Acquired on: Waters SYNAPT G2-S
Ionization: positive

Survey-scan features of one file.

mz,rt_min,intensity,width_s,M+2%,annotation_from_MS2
473.176,4.53,1.9e4,25,-,
155.086,4.53,1.9e4,17,-,
128.063,4.53,1.4e4,17,-,
131.086,4.53,1.4e4,17,-,
149.133,4.53,1.3e4,20,-,
432.116,4.53,1.3e4,17,-,
335.148,4.53,1.1e4,20,-,
399.163,4.53,1.0e4,17,-,
105.070,4.53,8.9e3,17,-,
438.133,4.53,7.5e3,29,-,
141.019,4.53,6.4e3,17,-,
143.086,4.53,6.4e3,17,-,
413.143,4.53,6.4e3,25,-,
195.138,4.53,5.2e3,17,-,
275.060,4.59,4.6e4,17,-,
269.135,4.59,8.4e3,29,-,
466.055,4.59,7.4e3,17,-,
253.142,4.59,7.0e3,25,-,
301.162,4.59,5.3e3,25,-,
450.175,4.67,1.3e4,17,-,
457.107,4.67,6.8e3,17,-,
369.151,4.73,5.2e5,12,-,C16H26NaO8+
311.148,4.73,3.5e4,17,-,C16H23O6+
293.137,4.73,2.3e4,13,-,
193.062,4.73,2.0e4,12,-,
385.123,4.73,1.9e4,17,-,
391.133,4.73,1.5e4,12,-,
135.117,4.73,1.4e4,17,-,
265.143,4.73,1.3e4,17,-,
193.120,4.73,1.1e4,17,-,
291.120,4.73,1.1e4,17,-,
247.133,4.73,7.7e3,17,-,
153.128,4.73,7.4e3,20,-,
273.109,4.73,7.0e3,25,-,
275.127,4.73,6.3e3,29,-,
431.122,4.73,5.7e3,29,-,
286.201,4.81,1.0e4,32,-,
328.211,4.87,3.1e4,17,-,
433.109,4.87,1.0e4,12,-,
419.132,4.87,9.6e3,20,-,
411.162,4.92,7.9e3,15,-,
121.065,4.92,7.6e3,12,-,
217.086,4.92,6.7e3,15,-,C13H13O3+
457.204,5.00,7.5e3,25,-,
330.227,5.06,1.1e5,13,-,
267.120,5.06,8.6e4,16,-,
449.177,5.06,2.1e4,16,-,
209.117,5.06,9.5e3,16,-,
151.075,5.06,5.5e3,28,-,
203.107,5.06,5.4e3,21,-,
303.086,5.14,1.2e4,16,-,
421.146,5.20,7.4e4,13,-,
159.117,5.20,1.5e4,13,-,
177.128,5.20,1.2e4,16,-,
245.115,5.20,9.3e3,13,-,
437.117,5.20,6.8e3,23,-,
450.175,5.28,2.4e4,12,-,C22H28NO9+
407.164,5.34,1.2e4,16,-,
429.172,5.34,1.2e4,16,-,
286.201,5.39,2.4e6,12,-,
227.128,5.39,7.9e4,12,-,
249.110,5.39,1.8e4,15,-,
308.183,5.39,1.7e4,20,-,
463.157,5.53,1.4e5,25,-,C21H28NaO10+
330.227,5.53,1.1e5,25,-,
151.076,5.53,4.4e4,28,-,
247.133,5.53,1.7e4,17,-,
265.143,5.53,8.7e3,28,-,
183.081,5.53,5.8e3,13,-,
229.123,5.53,5.6e3,17,-,
431.188,5.61,1.1e4,32,-,
421.146,5.67,4.8e5,17,3,
363.143,5.67,1.8e5,17,3,C19H23O7+
159.117,5.67,1.3e5,17,-,
403.135,5.67,1.4e4,17,-,
281.117,5.67,1.1e4,17,-,
299.127,5.67,9.9e3,17,-,
345.132,5.67,9.8e3,17,-,
327.122,5.67,8.8e3,17,-,
253.122,5.67,7.1e3,17,-,
199.112,5.67,7.0e3,17,-,
409.146,5.67,6.1e3,24,-,
227.107,5.67,5.5e3,17,-,
407.167,5.75,1.8e4,12,-,
371.167,5.75,1.0e4,24,-,
333.130,5.75,7.1e3,15,-,
286.201,5.81,1.1e5,17,-,
130.050,5.81,2.5e4,17,-,
267.121,5.87,6.6e4,20,-,
328.212,5.87,2.9e4,20,-,
443.128,5.87,1.1e4,37,-,
207.101,5.87,9.3e3,16,-,
249.111,5.87,7.5e3,16,-,
147.080,5.87,5.7e3,58,-,
245.115,5.95,1.7e5,16,-,
167.086,5.95,1.4e5,13,-,
331.228,5.95,7.6e4,13,-,C21H31O3+
165.070,5.95,7.0e4,13,-,
205.122,5.95,4.4e4,12,-,
152.062,5.95,3.6e4,13,-,
437.119,5.95,2.7e4,12,-,
271.205,5.95,1.0e4,13,-,
269.136,5.95,1.0e4,24,-,
411.199,5.95,8.3e3,17,-,
288.217,6.01,1.9e5,17,-,
330.227,6.01,1.6e5,12,-,
469.203,6.01,7.5e4,22,-,
450.175,6.01,4.8e4,29,-,
293.137,6.01,4.3e4,17,-,
298.201,6.01,1.3e4,17,-,
191.107,6.01,1.3e4,17,-,
229.143,6.01,1.1e4,25,-,
372.237,6.01,1.1e4,24,-,
293.172,6.01,1.0e4,29,-,
295.205,6.01,1.0e4,17,-,
235.169,6.01,9.1e3,17,-,
201.164,6.09,2.2e4,17,-,
407.162,6.09,2.0e4,12,-,
204.087,6.09,1.3e4,29,-,
435.161,6.09,1.2e4,17,-,
219.174,6.09,1.1e4,17,-,
201.128,6.09,9.6e3,22,-,
427.157,6.09,7.0e3,17,-,
369.151,6.09,5.6e3,32,-,
463.157,6.09,5.1e3,26,-,
308.185,6.15,6.5e4,17,-,
253.143,6.15,3.6e4,17,-,
314.221,6.15,2.9e4,21,-,
455.188,6.15,2.6e4,17,-,
400.269,6.15,1.5e4,21,-,
385.146,6.15,1.5e4,17,-,
453.209,6.15,8.4e3,17,-,
123.117,6.15,8.0e3,50,-,
267.096,6.15,6.6e3,22,-,
275.125,6.15,6.5e3,34,-,
177.091,6.15,5.6e3,29,-,
263.089,6.15,5.5e3,29,-,
310.201,6.23,1.7e6,21,-,C17H28NO4+
167.086,6.23,1.9e5,16,-,
288.159,6.23,1.9e5,24,-,
251.128,6.23,4.7e4,21,-,
486.173,6.23,3.1e4,29,-,
419.131,6.23,2.4e4,16,-,
203.071,6.23,1.5e4,29,-,
449.177,6.23,1.3e4,16,-,
131.086,6.23,8.1e3,50,-,
175.112,6.23,8.0e3,21,-,
332.184,6.23,7.4e3,16,-,
273.110,6.23,7.2e3,16,-,
145.065,6.23,7.0e3,24,-,
233.153,6.23,5.1e3,42,-,
300.217,6.29,1.3e5,26,-,C16H30NO4+
457.204,6.29,6.8e4,12,-,
301.218,6.29,6.1e4,12,-,
365.120,6.29,3.7e4,17,-,
297.167,6.29,1.7e4,17,-,
189.090,6.29,1.4e4,17,-,
253.195,6.29,9.1e3,29,-,
223.170,6.29,8.9e3,26,-,
149.096,6.29,7.7e3,29,-,
205.159,6.29,6.7e3,17,-,
217.032,6.29,6.1e3,33,-,
281.173,6.29,5.2e3,42,-,
259.094,6.35,1.7e6,16,-,
191.107,6.35,9.7e5,16,-,
145.102,6.35,3.2e5,16,-,C11H13+
274.144,6.35,2.6e5,26,-,
117.070,6.35,1.6e5,16,-,
354.100,6.35,1.4e5,17,-,
173.096,6.35,1.3e5,12,-,
163.076,6.35,1.1e5,21,-,
177.128,6.35,5.2e4,16,-,
115.055,6.35,5.2e4,16,-,
411.162,6.35,3.3e4,16,-,
107.050,6.35,3.0e4,12,-,
119.086,6.35,2.1e4,16,-,
128.062,6.35,2.1e4,16,-,
189.055,6.35,1.9e4,34,-,
413.177,6.35,1.8e4,38,-,
398.253,6.35,1.5e4,29,-,
129.069,6.35,1.4e4,16,-,
490.264,6.35,1.1e4,21,-,
153.070,6.35,9.5e3,38,-,
235.132,6.35,9.0e3,16,-,
143.086,6.35,8.7e3,16,-,
269.190,6.35,7.4e3,38,-,
271.205,6.35,6.5e3,29,-,
317.211,6.35,6.0e3,24,-,
281.137,6.35,5.6e3,33,-,
237.111,6.35,5.2e3,38,-,
165.091,6.35,5.2e3,38,-,
358.258,6.44,6.9e4,12,-,
412.283,6.44,8.5e3,29,-,
121.102,6.44,7.8e3,29,-,
167.086,6.50,1.8e6,17,-,
165.070,6.50,4.1e5,17,-,
152.062,6.50,2.4e5,17,-,
166.076,6.50,1.0e5,30,-,
155.086,6.50,7.9e4,22,-,
476.189,6.50,1.3e4,22,-,
141.070,6.50,8.7e3,30,-,
344.243,6.58,6.7e4,21,-,
435.198,6.58,2.6e4,17,-,
400.269,6.58,2.3e4,22,-,
201.164,6.58,1.6e4,17,-,
295.151,6.58,1.5e4,29,-,
293.135,6.58,1.4e4,30,-,
237.147,6.58,1.0e4,34,-,
373.274,6.58,7.3e3,47,-,
233.117,6.58,5.5e3,47,-,
337.161,6.58,5.1e3,26,-,
567.203,6.64,4.9e5,21,-,C25H36NaO13+
302.232,6.64,1.3e5,17,-,
135.117,6.64,4.0e4,17,-,
465.247,6.64,1.2e4,24,-,
421.146,6.64,8.5e3,16,-,
107.086,6.64,6.6e3,59,-,
339.177,6.72,1.2e4,16,-,
204.087,6.72,8.9e3,21,-,
437.177,6.72,8.7e3,26,-,
529.260,6.72,7.7e3,21,-,
263.163,6.72,7.0e3,50,-,
221.153,6.72,5.2e3,55,-,
314.232,6.79,1.2e6,12,-,
356.242,6.79,2.7e5,12,-,
338.232,6.79,7.0e4,12,-,
459.219,6.79,4.1e4,12,-,
299.196,6.79,2.2e4,21,-,
453.208,6.79,1.4e4,17,-,
451.193,6.79,1.4e4,21,-,
535.249,6.79,7.9e3,21,-,
189.164,6.79,6.0e3,38,-,
326.232,6.79,5.7e3,12,-,
279.157,6.79,5.3e3,67,-,
277.141,6.79,5.1e3,54,-,
199.021,6.85,1.7e4,16,-,
561.340,6.85,1.7e4,16,-,
391.136,6.85,1.3e4,21,-,
357.278,6.85,8.1e3,17,-,
353.193,6.85,5.9e3,26,-,
358.258,6.93,1.4e6,16,-,
429.208,6.93,7.7e4,12,-,
567.203,6.93,5.4e4,17,-,
485.234,6.93,3.8e4,17,-,
441.208,6.93,3.5e4,26,-,
229.125,6.93,2.6e4,17,-,
453.172,6.93,2.0e4,12,-,
355.262,6.93,1.8e4,21,-,
321.167,6.93,1.8e4,24,-,
351.179,6.93,1.7e4,17,-,
369.151,6.93,1.4e4,17,-,
237.148,6.93,1.4e4,17,-,
439.193,6.93,1.3e4,33,-,
386.289,6.93,1.2e4,21,-,
257.226,6.93,1.1e4,21,-,
384.274,6.93,9.9e3,17,-,
169.104,6.93,9.5e3,21,-,
291.158,6.93,7.9e3,21,-,
521.270,6.93,7.1e3,21,-,
323.183,6.93,5.5e3,55,-,
409.219,6.93,5.5e3,26,-,
265.178,6.93,5.5e3,36,-,
251.200,6.93,5.3e3,17,-,
403.136,6.99,1.5e5,13,-,
159.117,6.99,2.3e4,17,-,
415.193,6.99,1.5e4,17,-,
179.143,6.99,1.2e4,13,-,
137.133,6.99,1.0e4,17,-,
455.223,6.99,6.4e3,17,-,
328.248,7.07,6.3e5,17,-,
255.211,7.07,1.5e5,13,-,
467.151,7.07,8.8e4,21,-,
209.117,7.07,5.6e4,17,-,
437.213,7.07,2.3e4,21,-,
251.127,7.07,1.7e4,17,-,
215.179,7.07,1.1e4,17,-,
199.148,7.07,9.3e3,22,-,
340.248,7.13,8.9e4,13,-,
387.140,7.13,1.7e4,26,-,
511.250,7.13,7.2e3,45,-,
344.188,7.13,6.8e3,26,-,
365.159,7.21,1.4e6,12,-,
405.151,7.21,1.1e6,16,3,
161.133,7.21,1.1e6,16,-,
787.312,7.21,1.5e5,12,-,
414.299,7.21,1.1e5,16,-,
421.125,7.21,6.3e4,21,10,
347.149,7.21,5.7e4,21,-,
119.086,7.21,5.2e4,16,-,
207.138,7.21,2.4e4,16,-,
105.070,7.21,1.9e4,16,-,
201.128,7.21,1.6e4,21,-,
203.143,7.21,1.2e4,16,-,
319.153,7.21,1.1e4,16,-,
117.070,7.21,1.0e4,16,-,
141.019,7.21,9.8e3,16,-,
283.172,7.21,8.6e3,33,-,
173.133,7.21,6.9e3,24,-,
339.268,7.21,6.4e3,33,-,
115.055,7.21,6.0e3,24,-,
513.266,7.27,3.2e4,17,-,
443.224,7.27,1.6e4,21,-,
391.172,7.27,1.0e4,16,-,
279.231,7.27,6.9e3,17,-,
809.293,7.27,6.8e3,17,-,
261.146,7.27,6.2e3,21,-,
342.264,7.33,5.5e4,16,-,
427.133,7.33,7.7e3,29,-,
288.289,7.61,3.8e4,13,-,
497.271,7.61,9.3e3,12,-,
316.321,7.94,3.0e4,16,-,
161.133,8.08,1.3e4,20,-,
359.240,8.22,3.6e4,12,-,
139.988,8.49,6.0e3,117,-,
365.135,8.69,2.7e4,17,-,
654.380,8.74,1.6e4,15,-,
610.355,8.74,1.1e4,24,-,
623.378,8.74,8.6e3,20,-,
615.345,8.74,7.2e3,15,-,
608.368,8.74,6.1e3,12,-,
551.319,8.83,4.8e4,25,-,
522.303,8.83,4.5e4,17,-,
541.969,8.83,3.7e4,17,-,
749.947,8.83,2.6e4,13,-,
507.293,8.83,2.6e4,22,-,
566.330,8.83,2.5e4,17,-,
757.432,8.83,2.2e4,13,-,
535.326,8.83,2.0e4,13,-,
571.319,8.83,1.7e4,17,-,
580.669,8.83,1.5e4,17,-,
586.328,8.83,9.0e3,12,-,
579.352,8.83,6.1e3,20,-,
335.125,8.83,5.6e3,17,-,
661.393,8.88,9.6e4,17,-,
691.393,8.88,6.3e4,17,-,
669.381,8.88,5.5e4,17,-,
639.378,8.88,4.6e4,17,-,
713.406,8.88,4.5e4,17,-,
647.368,8.88,2.9e4,12,-,
727.933,8.88,2.4e4,13,-,
735.419,8.88,2.2e4,13,-,
617.366,8.88,1.6e4,17,-,
478.278,8.88,1.5e4,17,-,
529.315,8.97,5.8e4,17,-,
573.341,8.97,3.2e4,17,-,
595.350,8.97,1.6e4,20,-,
603.341,8.97,1.1e4,17,-,
771.484,9.03,4.2e4,12,-,
485.289,9.03,2.4e4,13,-,
787.458,9.03,1.7e4,12,-,
766.528,9.03,1.1e4,12,-,
639.406,9.11,1.5e5,16,-,
551.354,9.11,5.3e4,12,-,
699.405,9.11,3.5e4,16,-,
727.458,9.11,2.8e4,16,-,
678.476,9.11,2.5e4,16,-,
567.328,9.11,1.4e4,24,-,
743.432,9.11,1.3e4,16,-,
722.502,9.11,7.7e3,16,-,
463.302,9.17,2.2e4,25,-,
507.328,9.17,2.1e4,17,-,
419.276,9.17,1.8e4,17,-,
297.240,9.30,1.4e4,17,-,
341.266,9.36,8.8e3,21,-,
311.255,9.58,4.8e4,17,-,
355.281,9.64,1.9e4,20,-,
337.235,9.64,1.9e4,12,-,
256.264,9.64,1.4e4,12,-,
144.102,9.64,6.8e3,113,-,
170.097,9.64,6.4e3,245,-,
399.307,9.70,9.1e3,15,-,
282.221,9.78,1.6e4,17,-,
325.271,9.84,1.9e4,21,-,
550.627,9.92,5.1e3,16,-,
369.297,9.97,1.4e4,16,-,
413.323,9.97,1.3e4,16,-,
457.349,9.97,6.4e3,16,-,
393.297,10.58,9.5e3,16,-,
413.266,10.58,7.2e3,16,-,
429.240,10.58,6.2e3,16,11,
610.183,10.77,7.5e3,12,-,
631.113,10.77,6.4e3,12,35,
557.093,12.71,2.0e4,13,44,
124.087,13.17,2.1e4,25,-,
103.956,13.23,7.9e3,60,-,
102.128,13.23,6.0e3,17,-,
230.140,13.37,9.9e3,17,-,
118.087,13.37,9.8e3,25,-,
158.964,13.37,6.5e3,20,-,
184.885,13.51,6.3e3,13,-,
141.959,13.57,7.4e3,41,-,
113.964,13.65,2.3e4,36,-,
137.988,13.78,1.9e4,36,-,
190.933,13.78,8.4e3,55,-,
